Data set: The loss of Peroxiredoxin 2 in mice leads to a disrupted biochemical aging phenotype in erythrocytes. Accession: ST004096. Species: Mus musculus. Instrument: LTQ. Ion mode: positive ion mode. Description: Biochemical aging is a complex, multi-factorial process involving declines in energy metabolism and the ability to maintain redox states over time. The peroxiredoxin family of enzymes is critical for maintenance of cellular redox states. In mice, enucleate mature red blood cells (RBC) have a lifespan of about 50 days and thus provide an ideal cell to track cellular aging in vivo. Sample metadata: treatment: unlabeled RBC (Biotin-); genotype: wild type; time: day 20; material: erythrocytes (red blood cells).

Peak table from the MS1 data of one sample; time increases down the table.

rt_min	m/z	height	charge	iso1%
5.23	760.5	5.1e4	-	-
5.23	478.1	4.3e4	-	-
5.23	249.2	2.3e4	-	-
5.23	657.2	1.7e4	-	-
5.23	704.2	1.6e4	-	-
5.23	743.3	1.4e4	-	-
5.23	741.8	1.4e4	-	-
5.23	220.2	1.4e4	-	-
5.23	799.4	1.1e4	-	-
5.24	363.2	4.5e4	-	-
5.24	550.6	3.7e4	-	-
5.24	342.3	2.9e4	-	-
5.24	540.3	2.4e4	-	-
5.24	502.2	2.2e4	-	-
5.24	187.1	2.1e4	-	-
5.24	698.6	1.2e4	-	-
5.24	118.2	8.6e3	-	-
5.24	219.3	8.3e3	-	-
5.24	191.2	8.3e3	-	-
5.24	660.3	5.3e4	1	39
5.24	839.1	4.7e4	-	-
5.24	217.2	3.9e4	-	-
5.24	242.2	2.7e4	-	-
5.24	206.2	2.5e4	-	-
5.24	722.0	2.4e4	-	-
5.24	714.5	2.4e4	-	-
5.24	568.5	1.4e4	-	-
5.24	485.4	1.4e4	-	-
5.24	631.7	1.4e4	-	-
5.24	801.4	1.4e4	-	-
5.24	602.3	1.3e4	-	-
5.25	365.2	6.7e4	-	-
5.25	213.2	5.3e4	-	-
5.25	787.6	3.7e4	-	-
5.25	265.3	3.6e4	-	-
5.25	786.5	3.3e4	-	-
5.25	782.5	3.3e4	1	79
5.25	310.3	2.9e4	-	-
5.25	682.7	2.4e4	-	-
5.25	904.7	1.7e4	-	-
5.25	707.7	1.3e4	-	-
5.25	675.1	1.1e4	-	-
5.26	838.8	3.5e4	1	75
5.26	311.3	3.2e4	-	-
5.26	233.3	1.9e4	-	-
5.26	703.3	1.8e4	-	-
5.26	780.5	1.7e4	-	-
5.26	600.3	1.7e4	-	-
5.26	266.2	1.6e4	-	-
5.26	880.8	1.5e4	-	-
5.26	554.4	1.4e4	-	-
5.26	803.2	1.4e4	-	-
5.26	595.3	1.2e4	-	-
5.26	684.9	1.2e4	-	-
5.26	507.2	1.1e4	-	-
5.26	856.2	6.1e4	-	-
5.26	854.7	5.7e4	-	-
5.26	451.2	2.7e4	-	-
5.26	480.0	2.2e4	-	-
5.26	777.4	1.9e4	-	-
5.26	496.2	1.8e4	-	-
5.26	635.5	1.5e4	-	-
5.26	706.7	1.2e4	-	-
5.26	879.7	1.2e4	-	-
5.26	708.5	1.1e4	-	-
5.26	887.2	7.9e3	-	-
5.27	272.1	4.6e4	-	-
5.27	832.0	4.4e4	-	-
5.27	838.3	4.3e4	-	-
5.27	165.0	3.9e4	-	-
5.27	674.1	3.6e4	-	-
5.27	267.2	3.6e4	-	-
5.27	678.4	1.7e4	-	-
5.28	751.5	6.0e4	-	-
5.28	344.2	5.9e4	-	-
5.28	286.1	4.5e4	-	-
5.28	328.2	4.1e4	-	-
5.28	830.0	3.8e4	-	-
5.28	830.8	3.6e4	-	-
5.28	806.0	3.4e4	-	-
5.28	750.4	3.0e4	-	-
5.28	759.0	2.9e4	-	-
5.28	762.0	2.9e4	-	-
5.28	576.1	2.0e4	-	-
5.28	876.7	1.5e4	-	-
5.28	793.4	1.4e4	-	-
5.29	227.2	6.5e4	-	-
5.29	289.4	5.6e4	-	-
5.29	572.3	4.0e4	1	43
5.29	748.7	3.5e4	-	-
5.29	788.6	3.0e4	-	-
5.29	749.6	2.7e4	-	-
5.29	850.6	2.3e4	-	-
5.29	577.7	2.3e4	-	-
5.29	149.2	2.3e4	-	-
5.29	815.4	2.0e4	-	-
5.29	552.1	1.9e4	-	-
5.29	745.2	1.8e4	-	-
5.29	580.5	1.5e4	-	-
5.29	594.1	1.5e4	-	-
5.29	141.2	1.4e4	-	-
5.29	823.4	1.1e4	-	-
5.29	705.9	9.9e3	-	-
5.29	652.7	8.7e3	-	-
5.29	720.2	4.8e4	-	-
5.29	412.5	3.4e4	-	-
5.29	874.7	3.1e4	-	-
5.29	717.4	2.7e4	-	-
5.29	799.0	2.6e4	-	-
5.29	878.4	2.0e4	-	-
5.29	520.6	1.8e4	-	-
5.29	578.9	1.6e4	-	-
5.29	881.3	1.4e4	-	-
5.29	555.7	1.4e4	-	-
5.29	193.2	1.3e4	-	-
5.29	873.0	1.3e4	-	-
5.30	334.1	4.5e4	-	-
5.30	722.5	3.6e4	-	-
5.30	294.2	3.0e4	-	-
5.30	694.9	2.7e4	-	-
5.30	596.3	2.6e4	-	-
5.30	519.4	2.2e4	-	-
5.30	517.4	2.1e4	-	-
5.30	607.7	1.7e4	-	-
5.30	608.3	1.5e4	-	-
5.30	716.7	1.4e4	-	-
5.30	593.4	1.3e4	-	-
5.30	433.4	6.4e4	-	-
5.30	829.3	6.1e4	-	-
5.30	830.5	6.1e4	-	-
5.30	723.2	4.0e4	1	54
5.30	729.5	3.6e4	-	-
5.30	798.5	3.2e4	-	-
5.30	850.0	2.4e4	-	-
5.30	634.6	2.3e4	-	-
5.30	801.1	2.2e4	-	-
5.30	492.1	2.2e4	-	-
5.30	795.6	2.1e4	-	-
5.30	688.1	2.0e4	-	-
5.30	601.5	1.9e4	-	-
5.30	792.2	1.7e4	-	-
5.30	494.5	1.5e4	-	-
5.30	817.3	1.4e4	-	-
5.30	623.4	1.3e4	-	-
5.30	780.0	1.1e4	-	-
5.31	306.1	5.4e4	-	-
5.31	851.8	4.8e4	-	-
5.31	828.3	3.8e4	-	-
5.31	481.4	3.6e4	-	-
5.31	826.3	2.9e4	-	-
5.31	718.2	2.6e4	-	-
5.31	732.3	2.4e4	-	-
5.31	131.2	2.1e4	-	-
5.31	825.3	2.0e4	-	-
5.31	700.2	1.9e4	-	-
5.31	902.4	1.5e4	-	-
5.31	886.7	1.5e4	-	-
5.31	683.9	1.3e4	-	-
5.31	848.8	1.0e4	-	-
5.32	728.6	6.4e4	1	68
5.32	256.3	4.5e4	-	-
5.32	673.2	2.7e4	-	-
5.32	697.1	1.7e4	-	-
5.32	725.7	1.5e4	-	-
5.32	244.2	3.8e4	-	-
5.32	532.2	3.2e4	-	-
5.32	730.3	2.6e4	-	-
5.32	640.1	2.5e4	-	-
5.32	802.2	2.4e4	-	-
5.32	209.2	2.3e4	-	-
5.32	610.1	2.1e4	-	-
5.32	741.6	2.0e4	-	-
5.32	253.2	1.8e4	-	-
5.32	738.5	1.6e4	-	-
5.32	653.4	1.4e4	-	-
5.33	574.2	5.0e4	1	38
5.33	150.2	4.7e4	-	-
5.33	523.8	3.5e4	-	-
5.33	788.2	3.3e4	-	-
5.33	744.4	2.6e4	1	73
5.33	779.4	2.3e4	-	-
5.33	747.8	2.0e4	-	-
5.33	695.4	1.6e4	-	-
5.33	188.1	1.5e4	-	-
5.33	587.3	1.4e4	-	-
5.33	504.3	1.3e4	-	-
5.33	189.3	1.3e4	-	-
5.33	879.3	1.3e4	-	-
5.34	378.2	5.3e4	-	-
5.34	702.4	3.2e4	-	-
5.34	660.1	3.0e4	-	-
5.34	774.9	2.0e4	-	-
5.34	848.3	1.9e4	-	-
5.34	549.3	1.7e4	-	-
5.34	662.3	1.5e4	-	-
5.34	563.5	1.4e4	-	-
5.35	806.7	3.9e4	-	-
5.35	510.2	3.4e4	-	-
5.35	506.2	2.7e4	-	-
5.35	759.7	2.6e4	-	-
5.35	787.4	2.4e4	-	-
5.35	780.4	2.3e4	-	-
5.35	746.7	2.2e4	-	-
5.35	773.8	1.9e4	-	-
5.35	179.2	1.9e4	-	-
5.35	905.4	1.8e4	-	-
5.35	512.3	1.7e4	-	-
5.35	777.9	1.7e4	-	-
5.35	514.2	1.6e4	-	-
5.35	671.5	1.6e4	-	-
5.35	543.4	1.5e4	-	-
5.35	772.6	1.5e4	-	-
5.35	713.8	1.5e4	-	-
5.35	793.1	1.3e4	-	-
5.35	678.6	1.1e4	-	-
5.35	166.1	4.2e4	-	-
5.35	390.4	4.2e4	-	-
5.35	722.0	2.7e4	-	-
5.35	124.2	2.3e4	-	-
5.35	158.3	1.7e4	-	-
5.35	850.5	1.6e4	-	-
5.35	618.5	1.4e4	-	-
5.35	541.2	1.3e4	-	-
5.35	578.3	1.2e4	-	-
5.36	669.6	4.6e4	-	-
5.36	453.3	4.1e4	-	-
5.36	646.2	3.8e4	-	-
5.36	388.2	3.4e4	-	-
5.36	651.4	3.1e4	-	-
5.36	647.2	3.1e4	-	-
5.36	802.6	2.2e4	-	-
5.36	816.4	2.2e4	-	-
5.36	609.4	1.8e4	-	-
5.36	667.6	1.7e4	-	-
5.36	535.4	1.0e4	-	-
5.37	349.3	3.5e4	-	-
5.37	254.2	2.0e4	-	-
5.37	645.4	1.7e4	-	-
5.37	233.3	1.7e4	-	-
5.37	614.2	1.6e4	-	-
5.37	861.3	1.5e4	-	-
5.37	303.3	6.5e4	-	-
5.37	785.4	5.8e4	-	-
5.37	500.2	5.6e4	1	45
5.37	271.2	5.4e4	-	-
5.37	379.4	5.4e4	-	-
5.37	387.3	5.3e4	-	-
5.37	203.1	4.5e4	-	-
5.37	293.2	4.1e4	-	-
5.37	688.8	4.0e4	-	-
5.37	463.3	3.9e4	-	-
5.37	241.2	3.7e4	-	-
5.37	393.2	3.0e4	-	-
5.37	465.2	2.8e4	-	-
5.37	524.4	2.8e4	-	-
5.37	157.2	2.3e4	-	-
5.37	523.4	1.8e4	-	-
5.37	495.3	1.8e4	-	-
5.37	792.6	1.6e4	-	-
5.38	287.2	5.7e4	-	-
5.38	309.3	5.2e4	-	-
5.38	343.3	4.3e4	-	-
5.38	464.2	4.0e4	-	-
5.38	171.2	3.9e4	-	-
5.38	806.5	3.8e4	-	-
5.38	768.3	3.6e4	-	-
5.38	781.8	3.2e4	-	-
5.38	790.6	2.9e4	-	-
5.38	429.3	2.7e4	-	-
5.38	518.4	2.6e4	-	-
5.38	619.6	2.6e4	-	-
5.38	664.6	2.6e4	-	-
5.38	718.3	2.6e4	-	-
5.38	797.8	2.5e4	-	-
5.38	225.2	2.3e4	-	-
5.38	761.4	2.3e4	-	-
5.38	178.2	2.1e4	-	-
5.38	658.4	1.9e4	-	-
5.38	819.7	1.7e4	-	-
5.38	220.1	1.6e4	-	-
5.39	833.6	5.5e4	-	-
5.39	409.3	4.3e4	-	-
5.39	202.1	3.1e4	-	-
5.39	576.4	2.8e4	1	43
5.39	770.5	2.7e4	-	-
5.39	788.6	2.2e4	1	80
5.39	823.7	1.8e4	-	-
5.39	127.2	1.7e4	-	-
5.39	674.5	1.6e4	-	-
5.39	722.2	3.2e4	-	-
5.39	490.3	2.6e4	-	-
5.39	594.3	2.1e4	-	-
5.39	184.2	1.6e4	-	-
5.39	880.1	1.6e4	-	-
5.40	740.3	5.6e4	-	-
5.40	697.6	4.7e4	-	-
5.40	264.2	3.6e4	-	-
5.40	236.2	2.9e4	-	-
5.40	537.4	2.8e4	-	-
5.40	616.3	2.7e4	-	-
5.40	465.0	2.3e4	-	-
5.40	843.0	2.1e4	-	-
5.40	237.2	2.0e4	-	-
5.40	876.2	1.8e4	-	-
5.40	275.2	1.8e4	-	-
5.40	713.3	1.4e4	-	-
5.40	252.2	1.2e4	-	-
5.40	190.2	1.2e4	-	-
5.41	352.1	6.0e4	-	-
5.41	519.6	3.2e4	-	-
5.41	212.2	2.6e4	-	-
5.41	350.2	2.5e4	-	-
5.41	726.2	2.4e4	-	-
5.41	849.3	2.4e4	-	-
5.41	796.2	1.8e4	-	-
5.41	669.3	1.6e4	-	-
5.41	729.0	1.4e4	-	-
5.41	668.2	1.3e4	-	-
5.41	148.2	1.3e4	-	-
5.41	843.5	4.5e4	-	-
5.41	268.2	4.2e4	-	-
5.41	488.2	3.6e4	-	-
5.41	493.3	3.1e4	-	-
5.41	282.3	2.1e4	-	-
5.41	716.4	2.1e4	-	-
5.41	605.5	1.7e4	-	-
5.41	689.2	1.5e4	-	-
5.41	873.4	1.4e4	-	-
5.41	893.8	1.2e4	-	-
5.42	316.1	5.4e4	-	-
5.42	449.4	5.0e4	-	-
5.42	299.2	4.9e4	-	-
5.42	534.2	4.0e4	1	54
5.42	710.9	2.8e4	-	-
5.42	904.7	2.4e4	-	-
5.42	556.3	2.2e4	-	-
5.42	562.2	1.7e4	-	-
5.42	862.6	1.7e4	-	-
5.42	193.1	1.3e4	-	-
5.43	568.4	6.4e4	1	44
5.43	399.3	5.8e4	-	-
5.43	339.2	4.4e4	-	-
5.43	285.2	4.4e4	-	-
5.43	317.2	3.7e4	-	-
5.43	374.1	3.3e4	-	-
5.43	536.1	2.8e4	-	-
5.43	780.7	2.5e4	-	-
5.43	866.7	2.5e4	-	-
5.43	831.3	2.3e4	-	-
5.43	633.4	1.8e4	-	-
5.43	153.2	1.7e4	-	-
5.43	541.4	1.5e4	-	-
5.43	818.3	1.4e4	-	-
5.43	475.4	5.8e4	-	-
5.43	733.3	3.3e4	-	-
5.43	776.7	2.7e4	-	-
5.43	512.4	2.3e4	-	-
5.43	700.4	2.3e4	-	-
5.44	558.3	3.1e4	-	-
5.44	774.6	2.4e4	-	-
5.44	624.2	2.4e4	-	-
5.44	614.4	1.9e4	-	-
5.44	865.9	1.8e4	-	-
5.44	773.6	1.5e4	-	-
5.45	436.1	6.1e4	-	-
5.45	422.0	6.0e4	-	-
5.45	456.2	5.4e4	-	-
5.45	854.5	5.3e4	1	66
5.45	263.2	5.3e4	-	-
5.45	480.4	4.9e4	-	-
5.45	461.3	3.8e4	-	-
5.45	180.2	3.8e4	-	-
5.45	494.3	2.9e4	-	-
5.45	701.6	1.8e4	-	-
5.45	670.8	1.6e4	-	-
5.45	496.5	1.3e4	-	-
5.45	486.1	5.4e4	-	-
5.45	841.6	2.6e4	-	-
5.45	467.3	2.5e4	-	-
5.45	284.3	2.2e4	-	-
5.45	513.4	2.1e4	-	-
5.45	797.3	1.6e4	-	-
5.45	609.6	1.5e4	-	-
5.45	917.4	1.4e4	-	-
5.45	563.8	1.3e4	-	-
5.46	468.1	6.0e4	-	-
5.46	320.1	5.6e4	-	-
5.46	595.3	5.4e4	-	-
5.46	637.4	5.1e4	-	-
5.46	683.6	5.0e4	1	56
5.46	727.6	4.7e4	-	-
5.46	725.6	4.5e4	1	40
5.46	487.2	3.2e4	-	-
5.46	771.5	3.1e4	-	-
5.46	491.3	2.4e4	-	-
5.46	903.8	2.3e4	-	-
5.46	602.1	1.7e4	-	-
5.46	179.3	1.7e4	-	-
5.46	670.2	1.4e4	-	-
5.46	642.4	1.1e4	-	-
